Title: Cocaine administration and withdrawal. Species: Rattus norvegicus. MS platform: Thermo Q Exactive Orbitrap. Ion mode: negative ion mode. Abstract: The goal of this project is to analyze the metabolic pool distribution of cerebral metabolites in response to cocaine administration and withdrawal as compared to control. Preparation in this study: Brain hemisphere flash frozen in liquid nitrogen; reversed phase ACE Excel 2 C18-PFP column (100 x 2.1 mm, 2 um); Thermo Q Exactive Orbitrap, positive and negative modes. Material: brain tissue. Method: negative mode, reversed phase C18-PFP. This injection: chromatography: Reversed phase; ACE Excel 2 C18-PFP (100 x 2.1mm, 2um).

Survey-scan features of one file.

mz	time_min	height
389.0	2.32	3.1e4
397.3	2.32	1.7e4
192.1	2.32	1.4e4
165.0	2.32	7.0e3
932.1	2.32	6.9e3
188.1	2.32	6.7e3
493.1	2.32	6.4e3
900.2	2.32	6.1e3
278.0	2.32	5.9e3
625.3	2.32	5.8e3
269.1	2.32	5.6e3
816.1	2.32	2.6e4
815.4	2.32	2.0e4
720.3	2.32	8.2e3
827.1	2.32	8.0e3
511.1	2.32	7.2e3
543.5	2.32	6.3e3
826.2	2.32	6.2e3
216.1	2.32	6.0e3
550.3	2.33	1.3e4
453.1	2.33	1.3e4
190.1	2.33	8.4e3
538.1	2.33	8.4e3
417.3	2.33	7.7e3
506.2	2.33	7.0e3
299.1	2.34	1.1e4
258.1	2.35	3.2e4
233.2	2.35	1.8e4
358.1	2.35	1.6e4
617.0	2.35	1.4e4
398.2	2.35	9.0e3
696.3	2.35	6.3e3
376.1	2.35	5.8e3
658.1	2.35	5.4e3
265.2	2.36	7.5e3
477.1	2.36	3.1e4
715.3	2.36	7.1e3
801.3	2.37	1.4e4
802.2	2.37	1.1e4
971.5	2.37	6.3e3
666.2	2.38	6.4e3
963.4	2.38	6.4e3
718.8	2.38	5.8e3
122.0	2.39	3.6e4
248.0	2.39	2.1e4
468.1	2.39	1.2e4
394.1	2.39	1.0e4
330.2	2.39	8.7e3
204.0	2.39	8.4e3
776.5	2.39	6.6e3
778.1	2.39	5.4e3
765.9	2.39	1.4e4
272.1	2.39	1.3e4
765.4	2.39	1.2e4
326.1	2.39	9.8e3
310.2	2.39	7.1e3
466.2	2.40	1.5e4
801.6	2.40	1.4e4
648.2	2.40	1.3e4
383.3	2.40	9.3e3
325.2	2.40	7.7e3
178.1	2.40	6.4e3
729.2	2.41	1.1e4
269.1	2.42	3.9e4
354.2	2.42	2.1e4
458.2	2.42	1.1e4
729.8	2.42	8.1e3
874.1	2.42	7.0e3
873.1	2.42	5.7e3
572.2	2.43	2.0e4
463.2	2.43	1.4e4
862.0	2.43	1.3e4
413.2	2.43	6.2e3
260.1	2.43	1.7e4
370.2	2.43	9.4e3
792.8	2.43	8.3e3
373.1	2.44	9.6e3
880.2	2.45	1.4e4
314.2	2.45	6.5e3
580.2	2.45	6.3e3
327.2	2.45	6.2e3
207.1	2.45	5.6e3
224.0	2.46	3.5e4
192.0	2.46	2.5e4
288.1	2.46	9.0e3
165.0	2.46	8.6e3
253.2	2.46	6.9e3
831.4	2.46	6.8e3
195.0	2.46	6.0e3
261.1	2.47	9.3e3
468.2	2.47	8.6e3
903.7	2.47	7.3e3
507.2	2.47	5.5e3
275.1	2.47	2.3e4
880.5	2.47	6.8e3
834.2	2.48	1.1e4
581.2	2.48	6.8e3
997.8	2.48	6.5e3
273.1	2.49	1.5e4
227.1	2.49	9.8e3
417.3	2.49	9.5e3
862.5	2.50	9.1e3
297.1	2.50	6.3e3
410.1	2.51	1.2e4
927.1	2.51	7.1e3
884.3	2.51	3.2e4
363.2	2.51	1.3e4
690.1	2.51	1.1e4
402.0	2.51	9.7e3
280.1	2.51	8.1e3
895.6	2.51	6.5e3
934.8	2.51	5.5e3
884.7	2.52	3.5e4
351.1	2.52	2.8e4
515.2	2.52	7.2e3
960.3	2.52	7.0e3
954.9	2.53	1.5e4
845.2	2.53	1.1e4
245.1	2.53	9.1e3
912.5	2.54	2.0e4
954.5	2.54	1.5e4
975.3	2.54	8.7e3
279.2	2.54	6.4e3
856.5	2.54	5.8e3
549.2	2.55	6.9e3
221.1	2.55	2.0e4
126.1	2.55	1.5e4
661.5	2.55	5.9e3
915.2	2.56	1.5e4
926.4	2.56	7.3e3
843.6	2.56	5.6e3
144.1	2.57	2.9e4
751.9	2.57	9.9e3
214.1	2.57	8.3e3
427.2	2.57	6.8e3
762.1	2.57	6.1e3
389.2	2.58	1.2e4
989.6	2.58	1.0e4
538.2	2.58	5.4e3
576.2	2.59	1.3e4
486.2	2.59	1.4e4
265.2	2.59	9.6e3
939.8	2.59	8.3e3
729.1	2.59	7.3e3
259.1	2.59	5.8e3
932.5	2.59	5.5e3
215.2	2.60	1.3e4
592.3	2.60	1.1e4
939.1	2.60	9.5e3
828.4	2.60	7.1e3
478.2	2.60	6.6e3
485.3	2.60	5.6e3
851.2	2.61	9.4e3
840.1	2.61	9.1e3
790.1	2.61	6.6e3
577.3	2.61	5.6e3
441.2	2.61	5.4e3
436.2	2.62	2.0e4
829.0	2.62	1.5e4
226.2	2.62	9.2e3
453.9	2.62	8.5e3
578.3	2.62	8.2e3
868.8	2.63	1.4e4
571.9	2.63	1.2e4
881.1	2.63	8.3e3
751.6	2.63	1.6e4
271.2	2.63	1.3e4
870.4	2.63	1.1e4
500.4	2.63	7.8e3
627.9	2.63	6.1e3
334.2	2.63	5.9e3
880.1	2.63	5.6e3
901.1	2.63	5.4e3
194.1	2.64	2.5e4
750.9	2.64	2.0e4
411.2	2.64	1.3e4
610.1	2.64	1.2e4
801.0	2.64	7.4e3
767.2	2.64	6.8e3
813.9	2.64	6.5e3
755.1	2.65	3.0e4
804.8	2.65	8.3e3
288.2	2.65	6.9e3
424.1	2.66	3.0e4
423.1	2.66	1.8e4
123.0	2.66	8.2e3
444.1	2.66	7.2e3
897.6	2.66	1.0e4
944.8	2.66	7.1e3
893.1	2.66	6.4e3
793.2	2.66	5.7e3
413.4	2.66	5.4e3
887.3	2.67	3.7e4
908.7	2.67	9.2e3
570.4	2.67	6.9e3
789.1	2.67	5.7e3
761.0	2.68	8.4e3
956.7	2.68	6.2e3
932.7	2.69	2.5e4
914.1	2.69	5.8e3
943.4	2.69	5.7e3
875.0	2.70	1.9e4
562.1	2.70	2.2e4
271.2	2.70	8.0e3
373.1	2.71	9.0e3
952.0	2.71	8.9e3
916.2	2.71	8.4e3
951.0	2.71	7.1e3
962.8	2.71	6.0e3
571.4	2.72	1.6e4
471.3	2.72	1.1e4
522.1	2.72	9.8e3
468.1	2.72	8.2e3
522.2	2.73	9.6e3
828.9	2.74	2.9e4
800.1	2.74	2.5e4
538.1	2.74	8.4e3
383.2	2.74	7.2e3
840.3	2.74	6.7e3
837.1	2.74	2.8e4
355.1	2.74	1.5e4
851.1	2.74	1.3e4
814.2	2.74	1.2e4
206.5	2.74	1.1e4
859.1	2.74	8.1e3
602.0	2.74	6.1e3
338.2	2.74	6.1e3
436.2	2.75	2.4e4
587.9	2.75	1.7e4
602.9	2.75	5.7e3
242.2	2.76	2.1e4
378.1	2.76	1.7e4
780.4	2.76	1.1e4
467.2	2.76	9.7e3
712.2	2.76	8.4e3
380.2	2.77	1.3e4
780.8	2.77	1.1e4
631.3	2.77	9.7e3
520.1	2.77	8.9e3
778.8	2.77	6.2e3
823.1	2.78	4.2e4
402.2	2.78	2.2e4
359.2	2.78	2.2e4
230.2	2.78	1.7e4
845.2	2.78	1.4e4
760.0	2.78	1.1e4
199.4	2.78	1.1e4
793.3	2.78	1.1e4
922.0	2.78	1.0e4
207.1	2.78	9.7e3
498.0	2.78	9.5e3
822.4	2.78	8.8e3
192.1	2.78	6.4e3
920.9	2.78	5.6e3
847.3	2.79	7.9e3
868.2	2.79	6.1e3
968.7	2.79	5.7e3
867.2	2.79	5.6e3
463.1	2.79	5.4e3
969.1	2.79	1.0e4
425.3	2.79	6.9e3
462.2	2.79	6.7e3
862.0	2.80	6.4e3
305.1	2.81	8.9e3
861.4	2.81	7.4e3
388.2	2.81	7.0e3
370.2	2.81	6.6e3
410.3	2.82	3.5e4
931.4	2.82	1.3e4
736.2	2.82	1.2e4
413.3	2.82	9.7e3
747.4	2.82	7.6e3
265.1	2.83	3.1e4
997.0	2.83	2.8e4
492.4	2.83	1.3e4
379.2	2.83	1.1e4
359.1	2.84	3.7e4
750.1	2.84	2.7e4
263.1	2.84	1.4e4
229.2	2.84	6.3e3
868.9	2.84	5.5e3
574.2	2.85	1.0e4
953.0	2.85	1.0e4
381.2	2.85	7.1e3
524.2	2.85	7.0e3
940.2	2.86	1.5e4
522.1	2.86	1.3e4
515.3	2.86	1.0e4
853.0	2.86	8.9e3
511.3	2.86	5.8e3
206.0	2.87	2.6e4
354.2	2.87	7.2e3
724.6	2.87	5.4e3
699.1	2.88	1.9e4
350.1	2.88	1.7e4
786.0	2.88	1.5e4
465.2	2.88	1.1e4
340.2	2.88	6.4e3
336.0	2.90	3.1e4
441.2	2.90	2.1e4
859.4	2.90	1.7e4
267.2	2.90	7.3e3
858.0	2.90	7.0e3
238.0	2.90	6.7e3
240.2	2.90	6.4e3
895.6	2.90	5.9e3
388.1	2.90	5.6e3
476.3	2.90	5.5e3
428.2	2.90	2.9e4
841.0	2.90	2.9e4
894.1	2.90	2.8e4
328.2	2.90	2.3e4
330.1	2.90	1.6e4
657.9	2.90	1.4e4
494.9	2.90	1.2e4
983.9	2.90	1.2e4
430.2	2.90	1.0e4
329.3	2.90	1.0e4
318.2	2.90	9.6e3
694.0	2.90	8.1e3
915.2	2.90	7.1e3
280.2	2.90	7.1e3
541.2	2.90	7.1e3
693.1	2.90	6.8e3
435.1	2.90	6.5e3
688.1	2.90	5.7e3
556.1	2.90	5.5e3
854.1	2.90	5.4e3
821.9	2.91	3.8e4
622.2	2.91	3.6e4
319.1	2.91	2.9e4
641.9	2.91	2.5e4
840.0	2.91	2.3e4
838.9	2.91	2.2e4
517.6	2.91	2.0e4
905.8	2.91	1.9e4
183.1	2.91	1.7e4
748.7	2.91	1.2e4
637.6	2.91	1.0e4
660.1	2.91	1.0e4
634.2	2.91	9.7e3
860.0	2.91	9.6e3
956.8	2.91	9.6e3
519.0	2.91	9.6e3
845.1	2.91	9.5e3
863.0	2.91	9.3e3
998.2	2.91	8.8e3
750.7	2.91	8.6e3
734.3	2.91	7.7e3
984.6	2.91	6.7e3
635.2	2.91	6.7e3
650.1	2.91	6.6e3
827.3	2.91	6.4e3
632.1	2.91	6.4e3
96.8	2.91	6.3e3
914.5	2.91	6.2e3
880.2	2.91	6.1e3
954.8	2.91	6.1e3
938.4	2.91	6.0e3
457.3	2.91	5.9e3
509.4	2.91	5.8e3
468.2	2.91	5.8e3
474.3	2.91	4.1e4
619.5	2.91	3.0e4
825.0	2.91	2.0e4
302.2	2.91	2.0e4
843.0	2.91	1.8e4
641.0	2.91	1.6e4
636.2	2.91	1.4e4
894.7	2.91	1.4e4
438.2	2.91	1.4e4
910.1	2.91	1.2e4
258.2	2.91	1.2e4
941.8	2.91	1.1e4
860.9	2.91	1.1e4
638.1	2.91	1.1e4
893.1	2.91	1.0e4
424.2	2.91	9.0e3
856.9	2.91	8.7e3
456.4	2.91	8.2e3
945.8	2.91	7.6e3
256.2	2.91	7.5e3
505.1	2.91	7.4e3
540.1	2.91	7.3e3
355.2	2.91	7.2e3
439.2	2.91	7.1e3
951.3	2.91	7.0e3
851.4	2.91	6.8e3
909.1	2.91	6.7e3
717.2	2.91	6.6e3
613.1	2.91	6.2e3
961.6	2.91	6.2e3
656.0	2.91	6.2e3
911.4	2.91	6.1e3
380.1	2.91	5.8e3
923.1	2.92	3.2e4
383.2	2.92	2.0e4
849.1	2.92	2.0e4
958.3	2.92	1.0e4
957.2	2.92	9.7e3
